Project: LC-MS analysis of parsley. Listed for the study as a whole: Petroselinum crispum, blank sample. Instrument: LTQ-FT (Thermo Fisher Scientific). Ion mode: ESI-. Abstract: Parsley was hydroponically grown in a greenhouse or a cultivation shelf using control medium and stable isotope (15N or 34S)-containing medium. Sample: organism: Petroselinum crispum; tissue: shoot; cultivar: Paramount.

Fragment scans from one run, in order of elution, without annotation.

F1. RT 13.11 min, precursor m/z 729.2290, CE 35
567.450; 100.0

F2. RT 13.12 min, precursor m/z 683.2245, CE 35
341.123; 100.0

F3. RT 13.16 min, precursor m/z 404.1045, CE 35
341.167; 100.0 / 242.087; 23.1

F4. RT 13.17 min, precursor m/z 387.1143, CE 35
341.166; 100.0

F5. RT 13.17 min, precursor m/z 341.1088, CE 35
179.016; 100.0 / 143.050; 21.7 / 160.962; 18.5
113.011; 17.5 / 118.981; 15.0 / 100.985; 7.8
131.032; 6.5

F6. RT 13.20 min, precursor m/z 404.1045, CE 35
341.095; 100.0 / 242.244; 5.1

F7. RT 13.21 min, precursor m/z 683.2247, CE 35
341.134; 100.0

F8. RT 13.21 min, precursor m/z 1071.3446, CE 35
1051.497; 100.0

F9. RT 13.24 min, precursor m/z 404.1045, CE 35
341.063; 100.0 / 242.014; 15.5

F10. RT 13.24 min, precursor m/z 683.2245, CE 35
341.086; 100.0

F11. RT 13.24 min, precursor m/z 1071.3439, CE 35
819.898; 100.0 / 739.663; 85.3

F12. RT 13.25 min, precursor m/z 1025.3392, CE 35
1004.874; 100.0

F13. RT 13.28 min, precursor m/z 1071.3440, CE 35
514.207; 100.0 / 760.017; 80.4 / 839.903; 52.1

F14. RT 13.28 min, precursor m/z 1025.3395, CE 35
961.195; 100.0

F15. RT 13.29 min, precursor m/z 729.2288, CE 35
469.933; 100.0

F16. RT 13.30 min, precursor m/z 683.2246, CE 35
341.134; 100.0 / 342.239; 52.9

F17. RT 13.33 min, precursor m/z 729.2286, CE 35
711.711; 100.0 / 465.182; 94.8

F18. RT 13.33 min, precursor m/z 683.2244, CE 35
341.082; 100.0 / 342.140; 70.8

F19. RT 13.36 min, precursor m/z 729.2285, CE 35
712.459; 100.0

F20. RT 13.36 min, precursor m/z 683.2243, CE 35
342.227; 100.0 / 341.077; 99.2

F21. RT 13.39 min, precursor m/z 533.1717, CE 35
191.055; 100.0

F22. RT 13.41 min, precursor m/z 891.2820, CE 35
341.062; 100.0 / 587.569; 40.9 / 872.041; 40.1
659.864; 24.9

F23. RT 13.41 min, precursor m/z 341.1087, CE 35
178.951; 100.0 / 179.933; 85.6 / 160.942; 28.9
113.931; 14.7 / 142.929; 14.5 / 143.972; 13.9
113.049; 13.6 / 162.054; 12.6 / 130.901; 8.4
281.934; 8.1 / 101.087; 6.1 / 119.956; 4.2
149.951; 4.2 / 149.007; 4.0

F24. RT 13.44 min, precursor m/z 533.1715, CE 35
191.027; 100.0

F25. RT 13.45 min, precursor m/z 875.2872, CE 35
667.385; 100.0 / 371.178; 34.5

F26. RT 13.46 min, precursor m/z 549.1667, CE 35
206.944; 100.0 / 503.130; 8.7

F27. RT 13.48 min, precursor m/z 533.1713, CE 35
190.985; 100.0

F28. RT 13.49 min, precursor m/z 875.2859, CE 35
459.143; 100.0

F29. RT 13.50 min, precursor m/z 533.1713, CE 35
190.991; 100.0

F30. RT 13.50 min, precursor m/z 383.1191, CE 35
190.976; 100.0

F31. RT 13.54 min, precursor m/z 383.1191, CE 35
190.996; 100.0

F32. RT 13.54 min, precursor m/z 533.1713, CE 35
191.007; 100.0 / 192.125; 8.9

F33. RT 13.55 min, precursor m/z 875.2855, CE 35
463.776; 100.0 / 805.433; 84.7 / 855.059; 84.7
645.273; 53.5 / 857.337; 35.7 / 658.169; 35.5

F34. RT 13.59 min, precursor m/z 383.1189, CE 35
190.996; 100.0

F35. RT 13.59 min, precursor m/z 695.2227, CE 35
503.200; 100.0 / 353.291; 4.0

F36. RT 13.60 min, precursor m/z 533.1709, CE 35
191.014; 100.0 / 192.078; 14.5

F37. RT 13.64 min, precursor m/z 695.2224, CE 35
503.118; 100.0 / 353.149; 18.4

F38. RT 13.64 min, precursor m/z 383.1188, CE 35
190.952; 100.0 / 192.121; 9.1

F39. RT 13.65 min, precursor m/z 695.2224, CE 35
504.358; 100.0 / 542.204; 46.9 / 503.282; 42.2

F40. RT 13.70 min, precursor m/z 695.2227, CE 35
504.259; 100.0 / 353.176; 99.8 / 325.182; 48.4
503.259; 36.8 / 543.835; 23.6 / 426.947; 16.6
518.117; 14.6 / 666.613; 12.6 / 513.077; 8.0

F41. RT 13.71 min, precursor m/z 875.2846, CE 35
832.341; 100.0 / 693.118; 24.8 / 778.526; 15.3
748.131; 15.3 / 646.156; 14.6 / 623.731; 13.8
684.241; 13.0 / 534.207; 11.9 / 660.778; 7.6

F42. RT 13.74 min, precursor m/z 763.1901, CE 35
533.395; 100.0 / 421.095; 88.2 / 665.149; 69.6
259.053; 45.3 / 330.972; 26.2 / 573.461; 23.6
545.403; 21.8 / 571.209; 20.9 / 663.034; 19.0
449.193; 13.5 / 589.281; 7.4

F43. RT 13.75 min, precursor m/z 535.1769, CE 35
191.108; 100.0 / 193.135; 30.7 / 192.020; 27.3
323.206; 10.7 / 343.005; 4.8

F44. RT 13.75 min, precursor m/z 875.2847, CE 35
684.047; 100.0 / 492.103; 79.1 / 495.491; 44.5
814.307; 43.7 / 778.468; 39.1 / 832.364; 37.0
646.139; 34.6 / 371.829; 25.2

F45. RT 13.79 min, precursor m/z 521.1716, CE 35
179.000; 100.0 / 503.183; 6.1 / 328.943; 5.0
261.993; 5.0

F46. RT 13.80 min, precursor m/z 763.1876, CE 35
533.286; 100.0 / 665.274; 75.8 / 571.312; 48.9
420.802; 47.7 / 745.396; 31.5 / 341.185; 27.7
627.390; 27.4 / 436.125; 24.0 / 422.311; 24.0
421.470; 21.4 / 259.139; 17.1 / 573.004; 14.5
485.164; 6.7

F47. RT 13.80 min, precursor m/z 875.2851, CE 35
832.203; 100.0 / 655.030; 56.8 / 371.084; 37.9
683.924; 25.4 / 489.790; 24.4 / 748.140; 23.4
726.526; 22.2 / 644.183; 18.8 / 757.459; 18.8
775.112; 15.5 / 858.442; 9.9 / 771.360; 8.7

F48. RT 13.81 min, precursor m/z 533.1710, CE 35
190.990; 100.0 / 193.151; 34.9 / 192.080; 31.6
343.106; 5.3 / 323.058; 4.8

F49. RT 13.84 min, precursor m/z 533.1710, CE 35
191.003; 100.0

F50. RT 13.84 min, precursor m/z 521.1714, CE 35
179.155; 100.0

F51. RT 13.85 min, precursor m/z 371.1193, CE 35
162.997; 100.0 / 339.219; 76.3 / 353.205; 70.1
112.960; 67.4 / 321.135; 63.3 / 207.005; 51.4
130.918; 39.4 / 180.947; 34.0 / 141.063; 24.6
352.355; 12.3 / 303.102; 10.5 / 161.165; 9.7
261.143; 8.8 / 323.193; 8.8 / 189.008; 7.3
143.087; 6.3 / 249.215; 5.3 / 176.914; 4.9

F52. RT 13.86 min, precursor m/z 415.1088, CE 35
281.941; 100.0 / 397.322; 89.1 / 190.941; 50.3
253.271; 50.3 / 341.229; 33.9 / 351.382; 21.1

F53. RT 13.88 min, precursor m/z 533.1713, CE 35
190.991; 100.0

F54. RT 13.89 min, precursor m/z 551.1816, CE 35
209.054; 100.0

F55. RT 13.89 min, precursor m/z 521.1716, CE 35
179.040; 100.0 / 209.109; 10.8 / 475.254; 5.6
503.111; 5.5 / 191.060; 5.3

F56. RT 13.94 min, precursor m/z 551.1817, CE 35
209.025; 100.0

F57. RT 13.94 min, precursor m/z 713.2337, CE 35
209.069; 100.0 / 503.158; 57.8

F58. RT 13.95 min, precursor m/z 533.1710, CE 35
191.083; 100.0

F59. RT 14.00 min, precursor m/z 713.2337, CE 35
209.090; 100.0 / 503.135; 57.2

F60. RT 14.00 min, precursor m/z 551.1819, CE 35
209.124; 100.0

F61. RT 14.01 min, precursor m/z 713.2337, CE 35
209.043; 100.0 / 504.309; 47.3 / 210.095; 29.8
670.331; 12.6 / 696.026; 4.7

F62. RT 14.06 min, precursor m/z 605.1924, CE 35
573.140; 100.0 / 265.162; 14.9 / 415.259; 14.9
283.165; 11.4 / 397.161; 8.8 / 544.226; 8.3
317.117; 6.8 / 587.243; 6.2 / 545.233; 5.7
329.159; 5.5 / 511.298; 4.3 / 247.191; 4.2
529.302; 4.1

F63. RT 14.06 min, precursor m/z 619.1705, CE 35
429.204; 100.0 / 587.209; 96.8 / 543.134; 64.3
471.271; 36.2 / 601.270; 26.7 / 525.214; 9.8
411.200; 7.7 / 575.111; 6.3 / 453.218; 5.8

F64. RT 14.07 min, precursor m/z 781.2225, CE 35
683.354; 100.0 / 567.550; 97.7 / 749.491; 90.8
605.119; 82.4 / 408.160; 53.8 / 536.667; 50.3
739.254; 50.3 / 549.309; 38.4 / 619.174; 35.0
763.360; 34.8 / 539.046; 16.2 / 748.795; 14.5

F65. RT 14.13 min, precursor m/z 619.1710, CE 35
587.192; 100.0 / 429.198; 98.6 / 543.260; 62.8
471.185; 38.7 / 601.298; 28.2 / 525.255; 9.2
453.112; 7.9 / 411.180; 7.2 / 569.143; 5.4
575.318; 5.2

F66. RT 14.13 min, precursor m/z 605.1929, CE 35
573.119; 100.0 / 415.127; 18.2 / 265.169; 15.0
283.180; 11.2 / 317.111; 8.0 / 397.212; 6.2
545.215; 4.7 / 544.166; 4.7 / 485.312; 4.3

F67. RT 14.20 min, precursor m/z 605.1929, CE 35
573.214; 100.0 / 415.241; 17.4 / 265.169; 15.9
283.057; 12.6 / 397.281; 8.1 / 544.224; 8.0
317.197; 6.6 / 587.096; 5.5 / 329.200; 4.8
472.114; 4.3 / 529.199; 4.1

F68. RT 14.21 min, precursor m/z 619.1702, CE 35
587.207; 100.0 / 429.195; 99.1 / 543.209; 63.1
471.164; 39.6 / 601.241; 31.2 / 525.214; 11.3
411.204; 7.6 / 453.171; 6.0 / 569.215; 4.3

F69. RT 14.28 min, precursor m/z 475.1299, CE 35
457.275; 100.0 / 254.174; 46.5 / 299.109; 29.4
413.053; 25.5 / 337.202; 24.1 / 279.150; 21.7
385.217; 15.4 / 429.304; 14.7 / 399.240; 14.1
456.019; 12.4 / 359.065; 11.7 / 341.228; 11.2
430.281; 8.8 / 313.161; 8.4 / 339.258; 8.4
175.022; 8.4 / 439.115; 8.0 / 352.807; 7.7

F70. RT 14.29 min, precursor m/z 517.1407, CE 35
499.179; 100.0 / 457.868; 34.4 / 419.106; 24.3
427.089; 24.2 / 337.326; 22.6 / 354.986; 19.6
455.416; 19.4 / 309.781; 13.7 / 380.794; 10.7
384.142; 9.6 / 361.328; 8.8 / 175.209; 8.2
366.767; 7.6 / 383.114; 7.6 / 396.981; 7.1
324.938; 7.1 / 243.825; 6.4 / 221.016; 6.4

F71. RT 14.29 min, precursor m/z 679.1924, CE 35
503.154; 100.0 / 635.181; 35.2 / 430.895; 14.3
469.154; 12.2 / 617.178; 10.4 / 387.955; 6.8
338.122; 6.5 / 559.080; 6.2 / 443.190; 5.8
361.358; 5.8 / 629.287; 5.4 / 381.075; 5.1
342.960; 4.7 / 337.120; 4.4 / 546.865; 4.4
293.259; 4.1

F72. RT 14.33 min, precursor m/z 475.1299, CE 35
385.267; 100.0 / 457.184; 62.7 / 164.962; 29.5
281.087; 24.6 / 456.422; 20.5 / 299.001; 18.0
175.009; 15.4 / 431.475; 13.9 / 412.253; 11.4
264.185; 11.0 / 458.358; 10.6 / 280.184; 9.5
388.936; 9.2 / 341.081; 8.3 / 164.037; 6.8
346.228; 6.8 / 415.332; 5.6 / 342.163; 5.2

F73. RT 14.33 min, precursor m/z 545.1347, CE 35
203.071; 100.0 / 527.251; 4.8 / 501.281; 4.4

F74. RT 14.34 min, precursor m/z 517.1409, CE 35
175.044; 100.0 / 473.094; 77.6 / 418.980; 74.5
337.155; 69.0 / 499.735; 66.7 / 294.891; 53.0
382.795; 50.5 / 342.940; 46.2 / 313.159; 45.7
428.403; 45.7 / 487.229; 36.8 / 456.043; 33.3
498.981; 28.8 / 243.996; 26.3
